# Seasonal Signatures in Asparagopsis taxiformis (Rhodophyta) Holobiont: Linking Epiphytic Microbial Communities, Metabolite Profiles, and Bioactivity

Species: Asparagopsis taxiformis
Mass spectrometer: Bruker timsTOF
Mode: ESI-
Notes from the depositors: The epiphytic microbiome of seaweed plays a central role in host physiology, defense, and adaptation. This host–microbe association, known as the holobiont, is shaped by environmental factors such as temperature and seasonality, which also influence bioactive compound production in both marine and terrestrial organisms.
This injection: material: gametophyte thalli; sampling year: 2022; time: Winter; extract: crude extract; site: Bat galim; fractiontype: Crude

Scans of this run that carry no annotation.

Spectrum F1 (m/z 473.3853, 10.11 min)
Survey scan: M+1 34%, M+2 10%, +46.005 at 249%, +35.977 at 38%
No.	Product m/z	int
1	473.385	100
2	159.231	9

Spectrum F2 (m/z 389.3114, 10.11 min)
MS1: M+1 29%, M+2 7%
No.	Product m/z	int
1	329.290	100

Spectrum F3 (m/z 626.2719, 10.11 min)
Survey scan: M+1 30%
No.	Product m/z	int
1	162.983	100
2	118.993	60
3	284.257	43
4	295.264	15
5	285.266	11
6	112.987	10
7	498.202	9
8	145.010	9
9	269.179	8

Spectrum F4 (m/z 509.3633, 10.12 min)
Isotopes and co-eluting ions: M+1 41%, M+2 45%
No.	Product m/z	int
1	509.258	100

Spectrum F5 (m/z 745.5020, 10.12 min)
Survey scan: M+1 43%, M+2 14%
No.	Product m/z	int
1	126.905	100
2	745.502	89
3	253.219	26

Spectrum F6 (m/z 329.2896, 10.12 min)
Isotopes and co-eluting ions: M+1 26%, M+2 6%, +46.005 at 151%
No.	Product m/z	int
1	329.289	100
2	283.267	14
3	311.276	8
4	313.256	8
5	314.258	7
6	236.103	4
7	283.248	4
8	198.908	3

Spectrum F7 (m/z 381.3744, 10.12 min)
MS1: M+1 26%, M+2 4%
No.	Product m/z	int
1	381.373	100
2	126.905	26

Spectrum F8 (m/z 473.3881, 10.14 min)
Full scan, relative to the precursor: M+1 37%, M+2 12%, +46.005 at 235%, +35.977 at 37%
No.	Product m/z	int
1	473.387	100
2	387.271	19
3	219.092	15
4	457.355	13

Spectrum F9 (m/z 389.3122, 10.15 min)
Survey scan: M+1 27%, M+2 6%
No.	Product m/z	int
1	329.294	100

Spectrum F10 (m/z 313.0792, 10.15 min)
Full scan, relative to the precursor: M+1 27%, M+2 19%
No.	Product m/z	int
1	126.906	100

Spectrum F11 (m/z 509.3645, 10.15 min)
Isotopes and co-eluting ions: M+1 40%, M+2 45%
No.	Product m/z	int
1	126.906	100
2	363.188	96

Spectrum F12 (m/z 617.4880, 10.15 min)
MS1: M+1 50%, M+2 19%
No.	Product m/z	int
1	601.453	100
2	363.184	54
3	531.371	49
4	364.187	42
5	602.455	28
6	603.448	21
7	617.484	16
8	532.373	13
9	530.883	12

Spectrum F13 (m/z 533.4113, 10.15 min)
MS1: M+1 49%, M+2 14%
No.	Product m/z	int
1	473.386	100
2	474.388	25
3	475.379	7
4	126.905	6
5	249.115	2
6	474.428	2
7	457.356	2
8	388.321	2

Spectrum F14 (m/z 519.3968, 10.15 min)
No.	Product m/z	int
1	473.386	100
2	474.388	23
3	237.152	4
4	475.391	4

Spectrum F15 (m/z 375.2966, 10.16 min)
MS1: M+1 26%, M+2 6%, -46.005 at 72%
No.	Product m/z	int
1	359.015	100

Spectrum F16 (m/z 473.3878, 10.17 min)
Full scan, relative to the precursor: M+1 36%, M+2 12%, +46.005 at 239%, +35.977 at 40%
No.	Product m/z	int
1	473.386	100
2	457.348	18
3	219.088	9

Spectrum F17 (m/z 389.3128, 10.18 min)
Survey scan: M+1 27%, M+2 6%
No.	Product m/z	int
1	329.288	100

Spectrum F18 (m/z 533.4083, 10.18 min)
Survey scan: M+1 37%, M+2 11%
No.	Product m/z	int
1	473.386	100
2	474.387	35
3	126.905	13
4	475.386	10

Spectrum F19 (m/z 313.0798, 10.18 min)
No.	Product m/z	int
1	255.232	100
2	221.068	84
3	126.905	80

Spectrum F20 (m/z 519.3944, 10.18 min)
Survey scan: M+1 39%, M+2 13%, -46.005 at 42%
No.	Product m/z	int
1	473.386	100
2	474.387	35
3	475.389	11
4	330.291	6

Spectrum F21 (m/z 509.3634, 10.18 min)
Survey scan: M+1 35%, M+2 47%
No.	Product m/z	int
1	126.906	100
2	363.185	100

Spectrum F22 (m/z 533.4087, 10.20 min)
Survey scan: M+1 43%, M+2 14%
No.	Product m/z	int
1	473.385	100
2	474.389	35
3	475.387	13
4	126.905	11
5	219.089	3
6	474.488	3
7	473.439	3

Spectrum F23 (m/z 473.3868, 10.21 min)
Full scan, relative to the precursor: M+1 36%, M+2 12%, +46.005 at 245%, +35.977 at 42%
No.	Product m/z	int
1	473.384	100
2	457.356	13

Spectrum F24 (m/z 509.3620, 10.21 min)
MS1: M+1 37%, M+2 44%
No.	Product m/z	int
1	433.262	100

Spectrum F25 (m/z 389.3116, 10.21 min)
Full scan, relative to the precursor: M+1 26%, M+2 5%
No.	Product m/z	int
1	329.287	100

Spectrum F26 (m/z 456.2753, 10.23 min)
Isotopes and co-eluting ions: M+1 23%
No.	Product m/z	int
1	390.265	100

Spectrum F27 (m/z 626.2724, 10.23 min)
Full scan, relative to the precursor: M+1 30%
No.	Product m/z	int
1	284.259	100
2	189.019	27
3	456.276	19
4	171.008	13
5	285.261	12
6	295.266	9
7	296.270	8
8	534.336	8
9	297.283	8
10	126.903	7
11	253.256	7
12	298.182	7
13	112.986	7

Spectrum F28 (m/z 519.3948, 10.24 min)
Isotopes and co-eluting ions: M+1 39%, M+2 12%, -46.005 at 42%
No.	Product m/z	int
1	473.386	100
2	474.387	45
3	475.378	8

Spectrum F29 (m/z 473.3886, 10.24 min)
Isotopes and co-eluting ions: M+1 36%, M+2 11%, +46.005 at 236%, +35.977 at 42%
No.	Product m/z	int
1	473.385	100
2	387.273	20
3	143.061	17

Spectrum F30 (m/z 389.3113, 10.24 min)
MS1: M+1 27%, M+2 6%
No.	Product m/z	int
1	329.291	100
